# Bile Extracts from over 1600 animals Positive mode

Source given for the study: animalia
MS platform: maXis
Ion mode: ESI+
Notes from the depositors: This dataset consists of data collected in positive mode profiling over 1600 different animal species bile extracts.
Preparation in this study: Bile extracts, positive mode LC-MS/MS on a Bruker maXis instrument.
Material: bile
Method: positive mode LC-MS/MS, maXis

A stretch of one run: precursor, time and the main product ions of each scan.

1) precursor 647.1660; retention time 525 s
647.1666:999
645.2058:283
375.0762:27
361.0229:34
358.0597:22
357.0657:114
356.0661:47
355.0686:55
303.0185:23
301.0572:59
300.0592:45
299.0629:72
287.0102:39
286.0081:27
285.0051:47
240.0780:19
239.0750:64
238.0786:59
237.0774:123
227.0405:26
225.0437:35
223.0624:43

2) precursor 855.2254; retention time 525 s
855.2253:999
853.2540:7
707.1730:11
431.0868:8
430.0804:11
429.0857:8
418.9926:7
416.0439:8
415.0359:9
371.0947:9
359.0242:15
357.0588:15
356.0721:18
355.0652:33
355.0240:12
301.0629:9
300.0635:12
299.0591:31
225.0395:10
223.0616:27
184.0670:14
167.0502:12

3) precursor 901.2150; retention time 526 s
901.2153:999
899.2701:55
899.2296:52
768.1163:22
767.1431:33
707.1662:21
601.5167:19
599.5096:27
420.0035:23
415.0316:28
357.0650:33
356.0723:25
355.0676:29
326.0597:133
313.2693:20
308.0529:30
299.0577:32
290.0374:36
241.0964:22
228.0766:21
168.0585:25
167.0560:41

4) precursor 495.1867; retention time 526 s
495.1852:999
429.3337:14
375.0833:18
363.0255:14
362.0235:14
360.0285:15
359.0676:18
358.0683:33
357.0660:24
305.0176:18
301.0575:20
287.9967:19
287.0042:59
285.0148:20
226.0332:14
211.1084:18
209.1019:19
184.0665:22
169.0370:34
168.0546:34
167.0548:62
149.0429:16

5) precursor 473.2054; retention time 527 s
373.0821:56
357.0619:88
356.0695:159
355.0671:376
305.0127:44
304.0243:75
303.0199:262
300.0614:44
299.0583:180
287.0064:132
286.0079:205
285.0073:740
268.9807:81
266.9943:102
225.0412:199
224.0623:55
223.0610:172
209.0969:87
169.0330:144
168.0553:159
167.0520:999
149.0400:220

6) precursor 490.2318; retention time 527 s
373.0811:123
371.0923:75
361.0276:92
360.0268:158
359.0268:350
357.0572:125
356.0679:292
355.0695:559
303.0196:200
299.0592:196
287.0101:89
286.0095:157
285.0078:498
268.9800:82
226.0422:69
225.0399:450
223.0638:209
209.1004:253
169.0331:92
168.0492:115
167.0509:999
149.0408:107

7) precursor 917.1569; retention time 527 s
917.1564:999
915.1934:377
914.9999:14
913.6562:28
912.6534:15
857.1883:14
782.4591:23
708.1851:15
491.0446:14
476.9897:16
470.3312:29
469.3656:51
469.3234:78
419.9865:21
417.0416:14
416.0385:20
415.0426:24
355.0673:33
300.0665:18
299.0725:19
223.0563:27
167.0516:35

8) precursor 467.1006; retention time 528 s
467.0989:999
465.3496:12
465.2347:11
437.3584:11
361.0102:10
354.9503:9
334.3437:11
329.1660:36
301.0605:25
299.0606:12
285.0219:15
227.0382:19
226.0468:23
225.0484:23
223.0635:11
199.0864:9
199.0160:10
198.1570:16
189.0039:18
162.0380:9
109.1005:12
101.0563:13

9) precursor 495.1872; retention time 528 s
495.1844:999
493.3777:81
492.3631:66
468.4087:39
430.3294:59
429.3288:252
362.0212:37
361.0280:34
358.0695:35
357.0627:81
356.0769:39
305.0182:35
286.9960:77
232.0340:48
227.0404:38
226.0588:43
225.0402:44
184.0718:38
169.0518:51
167.0626:103
167.0280:49
158.9383:43

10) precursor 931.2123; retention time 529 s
931.2085:999
929.2473:45
929.1976:39
625.5081:15
544.2594:16
431.0967:16
430.0822:17
375.0739:16
373.0887:26
371.0982:25
359.0244:21
358.0648:18
357.0692:47
356.0682:52
355.0651:94
326.0596:16
300.0601:37
299.0597:46
285.0041:14
225.0424:17
223.0644:37
167.0531:15

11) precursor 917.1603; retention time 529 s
915.1920:999
469.3313:61

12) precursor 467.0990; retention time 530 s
467.0989:999
433.3632:12
360.0325:12
330.1572:21
329.1708:152
320.1749:12
301.0567:30
300.0652:23
300.0450:18
299.0625:32
279.2601:14
227.0333:28
226.0364:19
225.0425:25
224.0599:15
223.0450:17
193.0869:12
189.0103:54
188.9599:19
170.9934:26
167.0417:16
117.0652:13

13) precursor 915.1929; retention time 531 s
915.1898:999
913.6747:15
913.6252:17
913.2336:34
912.6513:26
912.5712:13
782.4711:20
775.0490:15
564.0822:17
563.0691:15
491.0590:23
489.0594:21
470.3269:30
469.3297:125
415.0365:15
357.0699:20
355.0621:28
299.0600:32
239.0820:15
225.0427:22
223.0665:15
167.0506:16

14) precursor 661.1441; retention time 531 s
661.1441:999
659.2162:22
659.1682:21
622.0892:6
621.1043:11
621.0730:10
620.0991:12
619.0958:23
566.0726:6
476.9936:8
420.9903:10
362.0229:8
361.0260:12
360.0306:13
359.0342:12
357.0650:7
301.0533:13
300.0651:7
299.0590:10
227.0306:8
223.0619:12
167.0508:16

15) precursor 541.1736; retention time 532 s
541.1775:999
539.2092:111
359.9863:23
356.0674:27
303.0164:26
301.0581:25
284.9986:27
284.2648:24
283.2631:23
241.0891:56
240.0744:93
240.0357:43
239.0786:226
238.0797:179
237.0761:189
226.0479:49
225.0421:70
223.0631:43
181.0726:34
168.0516:42
167.0553:59
148.0021:25

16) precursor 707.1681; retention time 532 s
707.1774:999
705.2048:972
359.0234:20
357.0711:20
299.0560:27
223.0585:21

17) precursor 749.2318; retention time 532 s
749.2357:999
419.0021:30
363.0252:33
362.0190:42
361.0274:49
359.0309:24
355.0651:22
347.9731:25
346.9734:23
303.0549:42
302.0576:39
301.0559:95
300.0597:48
299.0602:71
241.0912:28
240.0929:22
239.0966:47
227.0416:27
225.0407:31
169.0506:44
167.0499:68
149.0399:33

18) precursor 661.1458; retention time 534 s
661.1476:999
659.4929:19
659.2192:60
659.1547:31
621.0717:23
620.1165:33
619.1032:51
534.9580:16
495.2572:17
420.9940:16
416.0406:19
359.0033:20
358.0623:21
322.2127:14
299.0628:42
227.0238:15
225.0483:65
169.0509:21
167.0512:26

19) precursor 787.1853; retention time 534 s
787.1868:107
785.1869:725
784.1882:999
783.1887:706

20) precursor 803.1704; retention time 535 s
615.1401:76
544.1191:98
543.1173:319
542.1235:464
541.1210:999
470.0950:45
469.1017:201
468.1030:321
467.1015:766
433.0789:39
361.0491:81
360.0564:135
359.0568:555
355.0645:57
299.0612:70
286.0370:43
285.0352:156
239.0890:96
225.0448:51
211.0149:46
167.0513:93
136.9949:68

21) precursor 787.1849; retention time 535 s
787.1864:111
785.1851:760
784.1871:999
783.1873:702

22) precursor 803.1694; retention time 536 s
615.1517:85
544.1264:73
543.1213:308
542.1245:524
541.1199:999
470.0993:58
469.0979:149
468.0981:337
467.1008:792
418.9899:64
361.0515:117
360.0545:150
359.0556:571
355.0696:116
299.0601:126
285.0338:192
239.0908:145
225.0406:69
211.0150:73
184.0699:54
167.0535:198
136.9976:65

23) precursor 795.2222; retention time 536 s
795.2175:999
793.2362:117
793.1679:72
793.1004:32
793.0582:22
459.2484:46
417.0369:18
360.0490:16
359.0191:26
355.0667:29
346.9622:19
344.9741:16
339.2692:24
299.0541:37
267.1762:14
238.0725:21
237.0816:35
225.0555:22
223.0732:35
184.0700:45
135.1113:16
123.1135:17

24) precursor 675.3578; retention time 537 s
675.3584:999
673.1837:27
672.5024:36
365.2536:28
363.0149:20
360.0302:42
357.0508:23
356.0615:24
355.0721:43
355.0395:20
301.0346:23
300.0550:34
299.0510:33
285.0153:25
281.0503:28
242.0922:21
239.1312:24
224.0671:24
223.0639:45
184.0686:38
149.0440:31
98.9754:25

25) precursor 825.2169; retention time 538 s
825.2156:999
823.2633:36
823.2059:15
431.0866:15
430.0945:13
373.1000:12
371.0964:10
361.0311:10
360.0229:13
359.0313:13
358.0733:11
357.0645:41
356.0697:35
355.0696:47
301.0557:18
300.0611:15
299.0610:24
285.0040:13
239.0931:10
225.0503:13
223.0624:11
167.0530:19

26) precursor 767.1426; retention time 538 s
767.1404:999
765.1794:502
765.0314:24
764.9672:19
764.1744:18
763.2035:15
707.1743:13
624.5176:14
623.4907:16
430.0800:14
418.9871:19
355.0725:18
302.0628:13
301.0602:15
300.0615:29
286.0094:15
241.0859:15
239.0904:20
225.0630:21
225.0353:15
184.0671:36
167.0495:22

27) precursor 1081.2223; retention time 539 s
1081.2372:999
1079.2588:233
1079.0879:57
1078.1987:51
783.1883:67
782.2118:68
781.1971:159
543.1203:79
489.0577:62
468.1146:51
417.0412:61
415.0305:57
371.1022:51
361.0514:55
359.0386:55
357.0626:53
356.0673:57
355.0624:52
300.0543:52
299.0612:98
252.8696:53
223.0585:77

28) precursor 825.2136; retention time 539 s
825.2149:999
823.2539:20
823.1761:13
767.1407:13
431.0853:19
430.0802:13
373.1065:16
361.0269:14
360.0258:18
359.0175:18
357.0664:52
356.0661:34
355.0648:49
301.0585:13
300.0560:25
299.0588:38
286.0029:13
227.0340:14
225.0567:11
223.0614:24
184.0700:21
167.0542:16

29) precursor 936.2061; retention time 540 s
936.2007:198
934.2051:723
933.2042:999
932.2065:476
932.0092:21
931.2051:26

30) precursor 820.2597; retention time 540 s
429.0872:219
418.9828:117
415.0366:98
374.0748:99
373.0807:244
371.0970:263
360.0293:143
359.0224:328
357.0602:186
356.0643:258
355.0683:999
303.0180:103
301.0593:101
300.0623:160
299.0620:543
285.0110:141
239.0946:223
225.0407:235
224.0604:110
223.0608:442
184.0696:104
167.0528:379
